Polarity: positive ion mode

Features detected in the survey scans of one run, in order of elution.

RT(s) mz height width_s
162 422.944 1.2e4 2
162 575.300 7.9e3 2
162 579.309 7.7e3 4
162 407.966 7.7e3 3
162 387.220 6.3e3 2
162 328.157 6.2e3 2
162 576.566 5.9e3 3
162 637.329 4.7e3 2
162 447.677 4.1e3 2
162 639.337 3.6e3 3
162 512.605 3.6e3 1
162 642.388 3.5e3 2
162 777.888 9.6e3 2
162 615.343 7.1e3 2
162 571.247 6.4e3 2
162 407.188 6.2e3 1
162 327.150 4.2e3 2
162 349.535 4.1e3 2
162 357.669 3.9e3 2
162 575.968 3.8e3 2
162 554.036 3.7e3 2
162 659.312 3.5e3 2
162 560.260 1.8e4 2
162 758.970 1.2e4 2
162 758.772 9.2e3 2
162 676.386 8.3e3 2
162 552.781 6.9e3 2
162 777.628 6.7e3 2
162 541.524 6.1e3 1
162 759.370 5.9e3 3
162 948.457 5.3e3 4
162 948.208 4.5e3 3
162 280.633 4.4e3 2
162 563.267 4.1e3 2
162 368.518 3.9e3 2
162 656.292 3.8e3 2
162 759.568 3.6e3 2
162 607.340 3.5e3 2
162 346.199 3.5e3 2
163 437.865 1.6e4 2
163 147.091 1.0e4 5
163 607.837 6.0e3 2
163 328.902 5.4e3 3
163 413.238 4.6e3 2
163 550.649 4.1e3 1
163 393.757 3.9e3 2
163 759.169 9.0e3 3
163 668.852 5.9e3 2
163 549.749 3.8e3 2
163 429.555 3.6e3 2
163 486.589 5.6e3 2
163 698.370 4.7e3 3
163 668.601 3.7e3 2
164 511.758 1.4e4 2
164 511.507 1.2e4 2
164 457.786 8.8e3 2
164 681.672 7.3e3 2
164 573.307 6.7e3 2
164 465.921 5.7e3 2
164 506.268 4.5e3 3
164 583.498 3.8e3 2
164 521.242 3.8e3 2
164 486.417 3.6e3 2
164 578.804 1.1e4 1
164 524.610 9.1e3 2
164 624.308 7.7e3 3
164 320.722 7.1e3 2
164 504.584 3.7e3 3
164 585.267 2.2e4 2
164 641.767 1.5e4 2
164 407.525 1.4e4 3
164 491.933 1.3e4 3
164 321.391 1.0e4 2
164 633.786 9.0e3 2
164 567.294 7.3e3 2
164 321.643 6.9e3 2
164 440.834 6.6e3 2
164 610.783 6.2e3 2
164 660.744 5.2e3 2
164 948.706 5.0e3 4
164 737.386 4.9e3 3
164 584.299 4.9e3 2
164 422.857 4.5e3 2
164 948.955 4.0e3 4
164 652.756 4.0e3 2
164 388.875 3.4e3 2
165 701.333 1.2e4 3
165 403.162 7.3e3 2
165 490.777 7.2e3 2
165 708.789 6.0e3 2
165 413.884 4.6e3 2
165 537.788 3.7e3 2
165 339.696 3.6e3 2
165 456.684 2.4e4 2
165 874.414 2.0e4 3
165 345.413 1.7e4 2
165 689.815 1.7e4 2
165 345.665 1.4e4 2
165 556.298 1.3e4 2
165 569.814 1.3e4 2
